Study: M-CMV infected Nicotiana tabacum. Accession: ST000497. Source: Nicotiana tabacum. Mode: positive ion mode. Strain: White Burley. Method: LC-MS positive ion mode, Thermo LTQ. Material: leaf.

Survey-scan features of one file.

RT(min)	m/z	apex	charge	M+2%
3.22	449.5	4.3e4	1	-
3.22	630.7	1.8e4	-	-
3.22	139.1	4.7e4	-	-
3.22	348.2	2.1e4	-	-
3.22	516.6	1.6e4	-	-
3.22	726.5	1.6e4	1	-
3.22	511.7	1.2e4	-	-
3.22	538.5	1.1e4	-	-
3.23	540.2	3.0e4	1	-
3.23	434.3	2.4e4	-	-
3.23	303.5	2.3e4	-	-
3.23	631.3	2.0e4	-	-
3.23	385.2	1.4e4	-	-
3.23	945.2	1.2e4	-	-
3.23	517.8	1.2e4	-	-
3.23	439.4	1.1e4	-	-
3.24	262.2	1.5e4	-	-
3.24	855.1	1.1e4	-	-
3.24	685.6	2.4e4	-	-
3.24	397.2	2.3e4	1	-
3.24	360.3	1.8e4	-	-
3.25	396.6	2.9e4	-	-
3.25	214.1	1.8e4	-	-
3.25	413.3	1.2e4	-	-
3.26	296.2	2.6e4	-	-
3.26	295.3	2.5e4	-	-
3.26	518.8	1.8e4	-	-
3.26	292.3	1.5e4	-	-
3.26	298.2	1.4e4	-	-
3.26	489.4	1.2e4	-	-
3.26	443.4	1.2e4	-	-
3.26	487.2	1.1e4	-	-
3.26	516.3	1.1e4	-	-
3.26	423.3	2.8e4	1	-
3.26	194.1	2.5e4	-	-
3.26	231.2	2.2e4	-	-
3.26	293.3	1.8e4	-	-
3.26	355.4	1.3e4	-	-
3.26	221.2	1.2e4	-	-
3.26	452.1	1.2e4	-	-
3.26	488.1	1.1e4	-	-
3.26	350.3	1.1e4	-	-
3.27	586.4	1.3e4	1	-
3.28	226.2	4.7e4	-	-
3.28	540.2	3.1e4	-	-
3.28	481.4	2.3e4	1	21
3.28	503.4	1.1e4	-	-
3.29	438.0	1.2e4	-	-
3.29	159.1	5.0e4	-	-
3.29	268.1	4.4e4	-	-
3.29	240.1	3.5e4	-	-
3.29	462.4	2.7e4	-	-
3.29	273.2	2.0e4	-	-
3.30	288.3	5.3e4	1	-
3.30	219.0	2.7e4	-	-
3.30	215.2	1.7e4	-	-
3.30	463.5	1.7e4	-	-
3.30	249.1	1.2e4	-	-
3.31	286.4	1.9e4	-	-
3.31	274.2	1.3e4	-	-
3.31	247.2	1.4e4	-	-
3.32	225.2	4.6e4	-	-
3.32	374.2	4.3e4	1	-
3.32	379.3	1.7e4	-	-
3.32	254.2	1.1e4	-	-
3.33	343.2	2.8e4	-	-
3.33	320.6	1.5e4	-	-
3.33	338.0	1.4e4	-	-
3.33	312.2	1.4e4	-	-
3.33	222.1	1.1e4	-	-
3.34	294.2	1.5e4	-	-
3.34	364.4	1.2e4	-	-
3.34	365.4	1.1e4	-	-
3.34	688.3	5.9e4	1	9
3.34	302.2	4.5e4	-	-
3.34	307.2	3.2e4	1	-
3.34	174.1	2.6e4	-	-
3.34	233.4	1.7e4	-	-
3.34	710.5	1.3e4	-	-
3.34	686.3	1.2e4	-	-
3.35	315.3	1.8e4	-	-
3.36	256.2	2.4e4	-	-
3.36	429.4	2.3e4	-	-
3.36	255.3	2.3e4	-	-
3.36	223.2	1.6e4	-	-
3.36	726.5	1.4e4	1	-
3.37	685.6	1.6e4	-	-
3.38	470.2	3.9e4	1	-
3.38	224.2	1.4e4	-	-
3.38	453.5	3.2e4	1	-
3.38	268.1	2.2e4	-	-
3.38	229.1	2.1e4	-	-
3.38	260.2	2.0e4	-	-
3.38	129.1	2.0e4	-	-
3.38	258.2	1.5e4	-	-
3.38	262.2	1.3e4	-	-
3.38	230.1	1.3e4	-	-
3.39	321.2	5.1e4	-	-
3.39	343.3	1.4e4	-	-
3.40	257.3	2.0e4	-	-
3.40	252.2	2.0e4	-	-
3.40	458.4	1.3e4	-	-
3.40	857.2	1.3e4	-	-
3.41	538.2	5.4e4	1	-
3.41	357.3	2.1e4	-	-
3.41	543.5	1.6e4	-	-
3.41	519.1	1.3e4	-	-
3.41	908.7	1.1e4	-	-
3.42	381.3	1.9e4	-	-
3.42	246.2	1.7e4	-	-
3.42	208.1	1.4e4	-	-
3.42	552.2	1.3e4	-	-
3.42	536.2	1.2e4	-	-
3.43	588.5	2.7e4	1	-
3.43	718.3	2.5e4	-	-
3.43	94.1	1.8e4	-	-
3.43	378.4	1.4e4	-	-
3.43	297.2	1.1e4	-	-
3.43	298.2	5.3e4	1	-
3.43	303.4	2.8e4	-	-
3.43	740.4	1.1e4	-	-
3.44	80.2	1.3e4	-	-
3.45	173.1	3.8e4	-	-
3.45	86.2	1.4e4	-	-
3.45	92.1	1.4e4	-	-
3.45	491.5	1.1e4	-	-
3.46	175.1	2.3e4	-	-
3.47	313.3	5.4e4	1	-
3.47	608.5	5.3e4	1	-
3.47	214.1	5.1e4	-	-
3.47	320.4	1.9e4	-	-
3.48	340.4	1.2e4	-	-
3.48	384.3	1.1e4	-	-
3.48	379.3	1.7e4	-	-
3.49	487.4	3.3e4	1	-
3.49	361.3	3.1e4	-	-
3.49	482.3	2.1e4	-	-
3.49	284.1	1.4e4	-	-
3.49	354.4	1.3e4	-	-
3.49	125.1	1.2e4	-	-
3.49	483.4	1.2e4	1	-
3.50	95.2	4.5e4	-	-
3.50	232.1	2.0e4	-	-
3.50	347.2	1.8e4	-	-
3.50	362.4	1.8e4	-	-
3.50	407.3	1.4e4	-	-
3.50	293.2	1.2e4	-	-
3.51	346.2	3.8e4	-	-
3.51	351.2	2.3e4	-	-
3.51	348.2	2.0e4	-	-
3.51	342.2	1.4e4	-	-
3.51	119.0	1.1e4	-	-
3.51	366.3	1.1e4	-	-
3.51	519.3	1.9e4	-	-
3.51	331.3	1.8e4	-	-
3.51	98.9	1.5e4	-	-
3.51	588.4	1.3e4	-	-
3.52	326.1	4.6e4	1	-
3.52	666.3	2.2e4	-	-
3.52	580.6	1.6e4	-	-
3.52	581.4	1.2e4	1	-
3.52	776.7	1.2e4	1	-
3.52	393.4	1.1e4	-	-
3.53	305.2	3.4e4	-	-
3.53	666.8	3.0e4	1	-
3.54	292.3	1.4e4	-	-
3.54	470.1	3.3e4	1	-
3.54	350.3	1.2e4	-	-
3.55	453.5	4.7e4	1	-
3.55	469.4	2.0e4	-	-
3.55	345.4	1.4e4	-	-
3.56	335.3	6.2e4	1	-
3.56	344.4	2.7e4	-	-
3.56	652.6	2.4e4	-	-
3.56	468.1	2.2e4	-	-
3.56	216.3	1.8e4	-	-
3.56	485.4	3.7e4	1	-
3.56	518.1	3.7e4	-	-
3.56	480.2	2.1e4	-	-
3.56	290.2	1.5e4	-	-
3.57	315.3	4.3e4	-	-
3.57	178.2	3.2e4	-	-
3.57	320.4	2.1e4	-	-
3.57	523.5	1.9e4	-	-
3.57	839.3	1.7e4	1	-
3.57	524.7	1.2e4	-	-
3.58	294.3	1.9e4	-	-
3.58	355.3	1.5e4	-	-
3.58	380.4	1.4e4	-	-
3.58	253.2	1.3e4	-	-
3.59	166.2	5.2e4	-	-
3.59	405.1	3.2e4	-	-
3.59	299.2	3.2e4	-	-
3.59	338.3	2.5e4	-	-
3.59	406.1	2.2e4	-	-
3.59	451.3	1.7e4	-	-
3.59	341.4	1.6e4	-	-
3.59	461.3	1.6e4	-	-
3.59	711.5	1.6e4	-	-
3.59	329.4	1.6e4	-	-
3.59	404.4	1.5e4	-	-
3.59	339.4	1.3e4	-	-
3.59	472.1	1.2e4	-	-
3.59	409.2	1.1e4	-	-
3.59	413.3	6.0e4	-	-
3.59	448.3	5.2e4	-	-
3.59	337.3	3.9e4	-	-
3.59	415.3	3.5e4	-	-
3.59	220.2	3.4e4	-	-
3.59	416.3	3.3e4	-	-
3.59	450.4	2.5e4	-	-
3.59	417.3	2.5e4	-	-
3.59	613.3	2.4e4	-	-
3.59	411.4	2.1e4	-	-
3.59	456.4	2.1e4	-	-
3.59	457.8	1.8e4	-	-
3.59	291.1	1.8e4	-	-
3.59	346.3	1.7e4	-	-
3.59	819.5	1.5e4	1	-
3.59	543.4	1.4e4	-	-
3.59	565.2	1.4e4	-	-
3.59	687.3	1.4e4	-	-
3.59	418.3	1.3e4	-	-
3.59	314.3	1.3e4	-	-
3.59	275.2	1.3e4	-	-
3.59	443.4	1.2e4	-	-
3.60	219.1	6.1e4	-	-
3.60	595.1	5.7e4	1	-
3.60	579.3	4.0e4	1	25
3.60	165.2	3.8e4	-	-
3.60	449.4	3.1e4	-	-
3.60	347.3	2.9e4	-	-
3.60	580.3	2.5e4	1	-
3.60	616.3	2.4e4	-	-
3.60	438.5	2.3e4	1	-
3.60	592.6	2.2e4	-	-
3.60	268.1	2.1e4	-	-
3.60	293.3	2.1e4	-	-
3.60	316.3	2.1e4	-	-
3.60	360.3	2.0e4	-	-
3.60	359.5	1.9e4	-	-
3.60	493.5	1.9e4	-	-
3.60	532.4	1.9e4	-	-
3.60	358.4	1.8e4	-	-
3.60	617.3	1.8e4	1	-
3.60	308.6	1.8e4	-	-
3.60	309.4	1.7e4	-	-
3.60	769.8	1.5e4	-	-
3.60	432.3	1.5e4	-	-
3.60	227.2	1.5e4	-	-
3.60	796.4	1.4e4	-	-
3.60	355.5	1.4e4	-	-
3.60	434.4	1.2e4	-	-
3.60	489.4	1.1e4	-	-
3.60	611.1	6.2e4	-	-
3.60	234.9	5.3e4	-	-
3.60	414.4	4.9e4	-	-
3.60	594.1	4.1e4	-	-
3.60	610.3	4.0e4	-	-
3.60	331.2	3.7e4	-	-
3.60	516.7	3.6e4	-	-
3.60	381.3	3.6e4	-	-
3.60	517.4	3.2e4	-	-
3.60	597.2	3.2e4	1	-
3.60	348.3	3.0e4	-	-
3.60	420.4	2.8e4	-	-
3.60	188.2	2.8e4	-	-
3.60	609.3	2.8e4	-	-
3.60	226.2	2.5e4	-	-
3.60	330.2	2.4e4	-	-
3.60	376.3	2.4e4	-	-
3.60	228.0	2.2e4	-	-
3.60	407.4	1.9e4	-	-
3.60	582.8	1.8e4	-	-
3.60	317.3	1.7e4	-	-
3.60	423.3	1.5e4	-	-
3.60	430.6	1.3e4	-	-
3.60	333.3	1.3e4	-	-
3.60	455.1	1.1e4	-	-
3.60	643.4	1.1e4	-	-
3.60	479.3	1.1e4	-	-
3.60	491.5	1.1e4	-	-
3.60	437.3	1.1e4	-	-
3.61	447.2	5.8e4	-	-
3.61	714.6	2.4e4	1	-
3.61	256.3	1.8e4	-	-
3.61	353.3	1.8e4	-	-
3.61	421.3	1.8e4	-	-
3.61	370.3	1.6e4	-	-
3.61	481.6	1.6e4	-	-
3.61	419.2	1.4e4	-	-
3.61	369.3	1.3e4	-	-
3.61	289.2	1.3e4	-	-
3.61	677.1	1.1e4	-	-
3.62	445.1	4.4e4	-	-
3.62	137.2	2.4e4	-	-
3.62	519.5	1.8e4	-	-
3.62	252.2	1.7e4	-	-
3.62	332.3	1.6e4	-	-
3.62	452.1	1.5e4	-	-
3.62	254.2	1.5e4	-	-
3.62	362.4	1.2e4	-	-
3.62	402.4	1.1e4	-	-
3.62	436.4	1.1e4	-	-
3.62	286.6	3.4e4	-	-
3.62	140.2	2.0e4	-	-
3.62	298.2	1.6e4	-	-
3.62	699.8	1.5e4	-	-
3.62	328.5	1.5e4	-	-
3.62	375.3	1.4e4	-	-
3.62	444.2	1.1e4	-	-
3.62	426.5	1.1e4	-	-
3.63	260.2	4.2e4	-	-
3.63	841.5	2.8e4	1	-
3.63	285.3	2.1e4	-	-
3.63	261.3	1.7e4	-	-
3.63	292.3	1.4e4	-	-
3.64	357.4	4.6e4	-	-
3.64	700.3	4.1e4	1	-
3.64	303.5	3.3e4	-	-
3.64	225.1	2.1e4	-	-
3.64	696.6	1.3e4	1	-
3.64	222.1	4.9e4	-	-
3.64	242.2	1.7e4	-	-
3.64	130.1	1.6e4	-	-
3.64	440.7	1.5e4	-	-
3.64	343.4	1.3e4	-	-
3.64	274.2	1.2e4	-	-
3.66	300.3	1.5e4	-	-
3.66	535.6	1.1e4	-	-
3.66	327.3	2.6e4	-	-
3.66	566.7	2.4e4	1	-
3.66	750.4	1.6e4	1	-
3.66	354.3	1.5e4	-	-
3.66	588.6	1.2e4	-	-
3.66	583.3	1.1e4	-	-
3.67	750.1	3.3e4	1	-
3.67	271.4	2.0e4	-	-
3.67	157.1	1.5e4	-	-
3.67	356.3	1.4e4	-	-
3.67	518.4	1.4e4	-	-
3.67	533.5	1.2e4	-	-
3.68	325.4	1.7e4	-	-
3.69	164.1	4.4e4	-	-
3.69	218.2	4.2e4	-	-
3.69	388.2	2.7e4	-	-
3.69	411.4	1.8e4	-	-
3.69	84.0	1.8e4	-	-
3.69	208.2	1.7e4	-	-
3.69	485.5	1.5e4	-	-
3.69	541.4	1.5e4	-	-
3.69	480.2	1.2e4	-	-
3.69	460.5	1.1e4	-	-
3.69	478.3	1.1e4	-	-
3.69	823.3	3.7e4	1	19
3.69	378.3	2.3e4	-	-
3.69	230.2	1.8e4	-	-
3.69	308.3	1.5e4	-	-
3.69	334.2	1.4e4	-	-
3.69	845.6	1.2e4	1	-
3.69	484.4	1.1e4	-	-
3.70	379.4	4.8e4	-	-
3.70	686.3	2.9e4	1	26
3.70	364.4	2.3e4	-	-
3.70	468.4	1.1e4	-	-
3.71	145.1	2.5e4	-	-
3.71	489.3	2.3e4	1	-
3.71	272.1	2.1e4	-	-
3.71	162.1	2.0e4	-	-
3.71	236.2	4.8e4	1	-
3.71	241.2	1.7e4	-	-
3.73	350.4	2.5e4	-	-
3.74	360.3	2.0e4	-	-
3.74	875.0	1.6e4	-	-
3.74	170.1	1.2e4	-	-
3.75	371.1	6.1e4	1	-
3.75	393.4	6.0e4	1	-
3.75	521.5	3.1e4	-	-
3.75	262.1	2.1e4	-	-
3.75	365.4	1.8e4	-	-
3.75	544.5	1.5e4	-	-
3.76	263.2	1.3e4	-	-
3.77	401.4	4.5e4	-	-
3.77	270.2	4.2e4	-	-
3.77	176.1	2.9e4	-	-
3.77	348.3	1.7e4	-	-
3.77	245.2	1.5e4	-	-
3.77	275.2	1.3e4	-	-
3.77	408.4	1.1e4	-	-
3.77	861.5	1.9e4	1	-
3.78	294.2	1.9e4	-	-
3.78	331.3	1.4e4	-	-
3.78	296.1	1.3e4	-	-
3.78	373.4	1.2e4	-	-
3.79	236.2	4.4e4	-	-
3.79	492.4	3.2e4	-	-
3.79	493.4	2.0e4	-	-
3.79	494.5	1.2e4	-	-
3.80	451.3	1.7e4	-	-
3.80	362.3	1.7e4	-	-
